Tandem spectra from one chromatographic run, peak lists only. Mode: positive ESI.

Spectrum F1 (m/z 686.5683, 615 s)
668.6185:100 386.3401:42 387.3430:27 385.3300:19 402.3543:18 609.4863:18 403.3659:16 669.6366:15 384.3335:14 651.5244:14 404.3727:12 401.3466:10 669.6022:8 105.0708:8 668.5736:7 387.3253:7 165.0914:6 633.4875:5 650.6198:5 355.2987:3

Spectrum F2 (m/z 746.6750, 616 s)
665.5995:100 701.6169:60 384.3259:39 401.3533:35 683.6078:24 355.2969:4 746.6776:4 666.5956:3

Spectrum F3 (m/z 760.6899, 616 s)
665.5991:100 701.6195:53 401.3509:37 384.3258:36 683.5993:22 666.5975:5 498.3845:5 355.2997:4

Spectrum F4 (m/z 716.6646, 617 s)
639.5858:100 698.6276:85 663.5787:72 671.6071:66 653.6199:63 401.3515:63 384.3238:52 657.6166:51 358.3113:50 681.5924:50 372.3375:48 657.5660:42 653.5795:34 699.6133:33 639.6229:25 663.6137:21 389.3532:20 355.3263:16 105.0683:15 699.5834:13 667.6149:13 399.3370:10 381.3830:10 80.0533:9 375.3327:8 403.3649:7 386.3185:6 355.2944:6 131.0840:6 229.1946:5 97.1017:5 680.6068:4 653.6517:4 145.1040:4 60.0864:4 384.3453:3

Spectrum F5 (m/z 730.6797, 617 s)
667.6141:100 685.6156:88 667.5872:39 401.3530:39 386.3416:38 384.3286:37 695.6395:35 184.0734:30 694.6133:28 730.6715:26 403.3580:21 713.6620:16 712.6289:14 712.6763:14 694.6500:14 653.5949:14 403.3777:12 372.3282:10 695.5173:10 384.3099:6 671.5978:6 671.6271:6 355.2944:6 536.5038:5 414.3789:5 686.6282:4 695.6067:4 105.0709:4 145.1023:4 74.0977:3 106.0795:3 402.3556:3

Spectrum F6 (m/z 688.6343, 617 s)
653.5994:100 688.6353:60 372.3246:42 384.3263:31 670.5191:23 671.6221:18 671.5892:17 508.4784:13 652.6030:13 386.3445:12 639.5898:10 389.3576:10 653.6450:9 671.6521:9 401.3456:8 670.5605:8 652.5724:7 387.3539:7 387.3336:6 105.0703:5 367.3029:5 355.2944:5 144.0663:4 410.3535:4 670.6162:4 325.2808:4 126.0580:3

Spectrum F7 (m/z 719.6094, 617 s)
666.6009:100 702.6226:49 385.3306:26 402.3560:21 684.6074:21 401.3526:9 384.3264:8 719.6028:7

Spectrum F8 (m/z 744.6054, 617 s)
726.5400:100 667.6131:67 384.3206:38 685.6250:26 546.4907:19 401.3542:19 276.2662:19 667.5830:17 685.5886:17 385.3391:16 564.4901:16 666.5969:15 386.3326:14 719.6270:12 744.6156:11 727.5725:10 385.3233:10 341.0199:10 663.6219:9 708.5275:8 659.4930:7 403.3626:7 386.3525:7 402.3633:6 708.6509:6 546.4676:6 655.4386:5 564.5053:5 294.2827:4 367.3192:4 548.5282:3 95.0855:3 288.2539:3

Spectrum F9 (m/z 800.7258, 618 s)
665.5970:100 401.3445:36 701.6116:34 384.3301:21 683.6087:20 701.6428:18 683.6364:11 520.3007:6 100.1141:5 747.5390:3 175.1517:3

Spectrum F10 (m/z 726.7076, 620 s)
645.6317:100 681.6472:73 381.3883:31 663.6300:18 364.3593:10 708.5252:7 627.6280:6 663.6523:6 681.6926:6 691.5743:5 691.5236:4 663.6784:3 528.4839:3

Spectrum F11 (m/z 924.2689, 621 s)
355.0706:100 924.2632:94 429.0865:93 371.1020:72 445.1171:46 341.0198:38 281.0500:28 889.2268:24 411.3619:15 415.0356:12 223.0651:11 519.1345:11 266.9992:10 503.1125:9 297.0860:7 121.0652:7 889.2864:6 651.1442:6 207.0358:5 221.0867:4 73.0494:4 873.2084:4 359.0434:4 147.0820:3 356.0803:3

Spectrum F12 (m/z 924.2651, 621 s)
924.2689:100 355.0704:98 429.0884:77 371.1023:65 445.1208:42 341.0189:33 281.0499:19 411.3654:12 267.0002:12 503.1115:10 415.0418:9 889.2438:9 519.1371:8 297.0796:6 121.0677:6 651.1417:5 889.2021:5 147.0680:4 223.0619:4 577.1171:4 667.1813:3 207.0347:3

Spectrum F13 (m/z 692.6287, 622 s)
411.3617:100 692.6381:22 121.0654:20 495.2625:14 135.0822:10 675.4945:8 147.0785:6 674.6559:5 674.6816:5 656.5131:5 109.1073:3

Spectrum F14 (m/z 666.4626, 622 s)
648.6497:100 495.2637:49 666.4678:47 607.3922:38 551.3283:33 381.3851:21 439.2053:20 385.3296:15 648.5807:15 382.3802:12 383.4133:11 384.4043:10 411.3681:8 402.3579:8 383.1362:7 382.3945:7 366.3658:7 60.0837:6 401.3604:6 384.3326:4 367.2977:4 367.3843:4 117.1348:4 631.5324:4 100.1123:3

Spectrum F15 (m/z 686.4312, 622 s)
668.6111:100 386.3399:52 387.3440:41 669.6287:29 80.0508:29 385.3311:26 686.4345:23 403.3737:21 401.3551:16 402.3568:14 404.3727:13 384.3283:13 439.2015:8 607.4039:7 105.0697:6 607.3831:5 355.2832:5 385.3565:4 495.2470:4 106.0722:4 668.6661:4 495.2636:3 495.2871:3 171.1227:3

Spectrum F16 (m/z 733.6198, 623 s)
571.5095:100 553.5013:77 570.5107:15 552.5000:12 535.4969:12 733.6212:6 281.2671:6 262.2535:5 280.2631:5 666.6041:5 263.2554:4 702.6329:4 534.4949:3 535.4732:3 298.2767:3

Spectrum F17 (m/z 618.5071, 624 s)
395.3667:100 600.4801:15 600.4524:13 159.1150:9 601.3145:7 133.1001:6 81.0670:6 201.1148:5 350.2389:5 147.1154:4 187.1516:4

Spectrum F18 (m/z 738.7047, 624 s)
703.6657:100 552.4867:30 552.5170:25 677.7117:25 703.6987:22 677.6824:22 262.2524:20 280.2626:18 570.5046:15 685.6845:14 720.6719:11 549.4805:10 516.4807:10 479.4152:9 675.6668:8 552.5033:7 534.4816:7 298.2797:7 411.3684:6 384.3272:6 732.5737:6 677.6615:5

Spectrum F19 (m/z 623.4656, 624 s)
623.4738:100 211.0994:22 526.4884:17 495.2757:17 411.3654:14 607.3710:11 551.3527:11 211.0895:4 95.0854:3

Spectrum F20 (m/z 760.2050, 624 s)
665.5938:100 701.6194:51 754.5366:30 384.3233:27 401.3524:20 683.5839:10 683.6154:10 355.0713:6 371.1085:6 760.2071:5 754.6005:4

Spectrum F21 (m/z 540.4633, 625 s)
540.4581:100 522.4815:39 324.3308:7 306.3163:5 138.0902:5 522.4142:3 504.4512:3 95.0849:3 216.1991:3 426.4037:3 136.1070:2 94.0637:2 156.1043:2 97.0969:2 250.2609:2 294.3089:2 284.0627:2 126.0934:2 283.0485:2 67.0561:2 69.0709:1 93.0705:1 174.1137:1 256.2560:1 111.0813:1

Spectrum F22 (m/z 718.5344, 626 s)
665.5951:100 701.6184:44 384.3266:41 401.3520:34 683.6050:22 355.2996:5

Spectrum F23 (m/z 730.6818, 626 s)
667.6104:100 685.6229:35 386.3420:33 707.6027:27 384.3270:23 403.3703:18 401.3530:16 730.6804:12 668.6336:3

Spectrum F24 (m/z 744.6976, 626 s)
667.6106:100 386.3416:37 685.6223:35 744.6956:18 403.3681:18 384.3255:17 401.3530:17 355.2979:4

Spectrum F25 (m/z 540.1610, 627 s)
283.0487:100 281.0495:66 507.0978:52 285.0459:51 284.0483:38 540.1614:36 147.0660:28 265.0200:23 326.9705:22 523.1310:20 282.0521:19 149.0600:18 419.0317:16 330.9577:14 223.0800:13 269.0140:12 73.0484:11 345.0090:11 267.0178:10 329.9669:10 221.0818:9 328.9618:9 418.0314:9 301.0581:8 207.0329:7 417.0403:7 248.9868:7 148.0651:7 522.4915:6 343.0209:6 344.0097:6 209.0289:5 222.0864:5 225.0604:5 208.0312:4 268.0195:4

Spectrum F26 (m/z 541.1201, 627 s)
541.1188:100 284.0506:13 283.0511:10 285.0460:6 508.0999:5 149.0630:5 282.0551:5 420.0291:4 286.0508:4 281.0507:4 507.1065:4 419.0313:3 524.1363:3 329.9684:3 302.0609:3 330.9596:2 147.0670:2 209.0295:2 345.0208:2 344.0231:2 299.1007:2 223.0825:2 151.0389:1 331.9658:1 148.0661:1 224.0786:1 329.9520:1 75.0432:1 523.4836:1 508.1169:1 73.0482:1 418.0408:1 343.0198:1 331.9902:1 268.0160:1 267.0140:1

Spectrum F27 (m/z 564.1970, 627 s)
46.0665:100 283.0478:53 547.2512:25 541.1423:25 46.0727:14 111.1139:11

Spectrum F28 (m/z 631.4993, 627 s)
586.4347:100 474.3143:65 530.3648:38 631.5012:24 362.1863:14 418.2606:14 337.2776:7 353.2310:4

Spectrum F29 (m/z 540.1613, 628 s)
283.0499:100 285.0490:51 281.0513:43 507.1016:38 284.0504:33 147.0659:31 540.1615:27 419.0329:23 282.0540:21 149.0625:16 523.1309:15 326.9679:15 328.9663:13 265.0198:12 73.0482:11 343.0158:10 330.9627:10 345.0139:9 329.9629:8 148.0671:8 417.0338:8 418.0354:7 344.0166:7 523.1522:7 207.0309:6 225.0622:6 223.0813:6 267.0179:5 209.0306:5 248.9923:5 327.9710:5 221.0838:3 301.0660:3

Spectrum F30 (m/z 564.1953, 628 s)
564.1969:100 46.0687:94 147.0667:24 285.0513:21 328.9721:16 330.9580:13 249.9902:11 149.0653:7 148.0703:7 267.0223:6 250.9895:6 95.0878:5 73.0477:3 283.0415:3 283.0558:3

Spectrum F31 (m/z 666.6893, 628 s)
648.6437:100 384.4020:16 382.3857:16 383.3977:12 381.3820:10 100.1122:6 367.3752:4 365.3579:4 366.3701:3

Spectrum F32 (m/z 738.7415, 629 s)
647.6430:100 665.6519:96 74.0976:9 383.4014:9 381.3860:7 549.4749:7 558.4747:4 364.3524:3 721.5585:3

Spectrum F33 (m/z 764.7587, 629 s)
647.6414:100 665.6507:89 381.3842:13 383.4011:6 707.6083:5 738.5532:5 764.7476:5 366.3808:4 666.6621:4 100.1132:3

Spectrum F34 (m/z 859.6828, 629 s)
647.6418:100 665.6534:85 195.0361:30 859.6745:24 383.3953:5 381.3955:5 116.9699:3

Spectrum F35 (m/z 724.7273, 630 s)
647.6421:100 665.6556:72 381.3825:17 383.3996:16 364.3549:5 366.3703:3

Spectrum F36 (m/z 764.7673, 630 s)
647.6413:100 665.6544:65 724.6063:26 383.3985:18 381.3850:12 364.3580:5 666.6703:5 707.6102:4 366.3760:4 724.6499:4

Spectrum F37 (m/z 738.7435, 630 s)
647.6406:100 665.6518:77 738.7427:14 381.3852:13 383.4032:12 74.0976:8 558.4783:6 549.4814:4 693.7133:4 666.6592:4 649.6494:4

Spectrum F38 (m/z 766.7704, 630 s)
102.1283:100 665.6542:78 647.6438:77 649.6546:75 667.6559:38 383.3970:25 648.6573:13 384.4056:11 381.3804:10 666.6606:9 577.5243:8 708.5881:7 748.6599:6 708.6398:6 382.3974:5 738.6559:5 707.5642:5 666.6268:5 583.4592:4 731.5169:4 708.6166:4 395.1728:4 365.3754:3 649.6995:3

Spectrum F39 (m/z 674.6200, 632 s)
639.5776:100 358.3123:31 384.3322:26 657.5857:26 375.3430:9 355.3000:9 512.4987:7 401.3314:5 401.3607:4 105.0704:4 494.4984:3 387.3456:3

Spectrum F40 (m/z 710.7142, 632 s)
647.6444:100 665.6536:68 383.4017:19 381.3846:19 386.3436:14 384.3307:9 366.3762:5 364.3575:5 100.1127:4 385.3253:4 667.6124:4

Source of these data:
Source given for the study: unidentified soil organisms
MS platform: TripleTOF 5600
Study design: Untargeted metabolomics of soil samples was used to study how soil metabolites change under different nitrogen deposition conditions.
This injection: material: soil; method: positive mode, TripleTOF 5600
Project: Nitrogen deposition soil samples
MassIVE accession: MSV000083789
